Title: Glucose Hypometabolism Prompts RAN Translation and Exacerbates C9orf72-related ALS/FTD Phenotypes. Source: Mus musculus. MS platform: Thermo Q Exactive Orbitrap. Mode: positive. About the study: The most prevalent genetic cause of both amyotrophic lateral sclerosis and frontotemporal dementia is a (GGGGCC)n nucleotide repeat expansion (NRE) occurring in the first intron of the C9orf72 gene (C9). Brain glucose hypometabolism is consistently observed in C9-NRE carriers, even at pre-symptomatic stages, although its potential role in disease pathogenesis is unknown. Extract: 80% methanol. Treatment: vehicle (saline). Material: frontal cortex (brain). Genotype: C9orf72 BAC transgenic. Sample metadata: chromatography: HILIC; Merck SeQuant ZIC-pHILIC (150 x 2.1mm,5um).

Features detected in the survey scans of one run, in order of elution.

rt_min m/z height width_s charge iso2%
5.08 268.155 6.8e4 4 - -
5.08 182.190 6.6e4 19 - -
5.08 611.051 6.0e4 16 - -
5.08 104.107 4.9e4 10 - -
5.08 310.132 4.5e4 5 - -
5.08 188.127 4.1e4 16 - -
5.08 140.143 2.3e4 9 - -
5.10 102.127 2.1e5 12 - -
5.10 150.127 1.5e5 10 - -
5.10 160.133 1.1e5 20 - -
5.10 164.106 9.2e4 14 - -
5.10 146.018 5.2e4 106 - -
5.10 494.016 5.1e4 12 - -
5.10 211.125 4.7e4 20 - -
5.10 176.139 4.3e4 7 - -
5.12 523.668 7.6e4 12 - -
5.12 230.139 7.0e4 204 - -
5.12 567.693 5.9e4 5 - -
5.12 146.117 2.3e4 6 - -
5.14 144.138 1.2e5 18 - -
5.14 192.137 5.4e4 18 - -
5.14 818.264 3.3e4 14 - -
5.14 139.017 2.7e4 11 - -
5.16 293.102 1.4e5 28 - -
5.16 136.056 1.4e5 6 - -
5.16 564.169 1.2e5 9 - -
5.16 165.113 1.1e5 174 - -
5.16 236.031 6.8e4 7 - -
5.16 126.102 3.3e4 26 - -
5.16 176.037 2.5e4 7 - -
5.18 311.113 1.3e5 24 - -
5.18 73.028 1.0e5 6 - -
5.18 366.071 9.9e4 18 - -
5.18 461.179 8.7e4 25 - -
5.18 389.344 8.0e4 51 - -
5.18 588.150 7.5e4 13 - -
5.18 133.048 3.9e4 17 - -
5.18 581.139 3.1e4 8 - -
5.18 124.075 2.7e4 8 - -
5.20 542.188 2.0e5 15 - -
5.20 350.093 1.2e5 23 - -
5.20 71.011 2.5e4 18 - -
5.22 633.166 1.3e5 14 - -
5.22 119.035 1.1e5 7 - -
5.22 840.247 6.9e4 15 - -
5.22 200.164 3.3e4 56 - -
5.22 132.076 3.1e4 22 - -
5.22 839.250 2.9e4 8 - -
5.22 583.176 2.9e4 9 - -
5.24 587.147 3.0e5 14 - -
5.24 126.054 1.2e5 15 - -
5.24 481.185 1.1e5 9 - -
5.24 73.028 1.0e5 8 - -
5.24 514.191 9.2e4 12 - -
5.24 194.084 8.1e4 29 - -
5.24 295.101 7.2e4 17 - -
5.24 603.121 3.5e4 12 - -
5.26 269.118 1.9e5 23 - -
5.26 753.467 1.3e5 9 - -
5.26 178.071 1.3e5 17 - -
5.26 199.180 1.1e5 189 - -
5.26 448.073 7.6e4 20 - -
5.26 573.144 6.9e4 9 - -
5.26 79.989 3.5e4 39 - -
5.28 160.061 1.6e5 28 - -
5.28 268.143 1.5e5 12 - -
5.28 268.057 1.4e5 17 - -
5.28 136.056 1.4e5 8 - -
5.28 407.096 1.3e5 17 - -
5.28 586.151 8.8e4 11 - -
5.28 190.107 4.0e4 18 - -
5.28 683.134 2.6e4 11 - -
5.30 250.050 1.3e5 14 - -
5.30 119.035 9.4e4 16 - -
5.30 611.385 6.9e4 11 - -
5.30 117.102 6.4e4 5 - -
5.30 798.496 3.6e4 38 - -
5.30 145.097 3.3e4 22 - -
5.32 134.117 1.6e5 14 - -
5.32 210.086 7.8e4 15 - -
5.32 493.982 6.6e4 6 - -
5.32 146.165 6.0e4 14 - -
5.34 139.049 8.8e4 11 - -
5.34 112.112 7.1e4 102 - -
5.34 383.227 5.4e4 11 - -
5.36 112.086 2.4e5 37 - -
5.36 136.055 1.7e5 6 - -
5.36 268.071 1.4e5 7 - -
5.36 241.226 1.0e5 94 - -
5.36 136.054 9.8e4 11 - -
5.36 129.102 5.3e4 24 - -
5.36 257.112 4.9e4 8 - -
5.38 136.111 1.7e5 8 - -
5.38 112.050 9.7e4 10 - -
5.38 258.108 9.4e4 12 - -
5.38 390.086 7.8e4 18 - -
5.38 523.333 6.0e4 15 - -
5.38 864.034 5.2e4 5 - -
5.40 270.146 2.7e5 26 - -
5.40 224.163 2.3e5 33 1 -
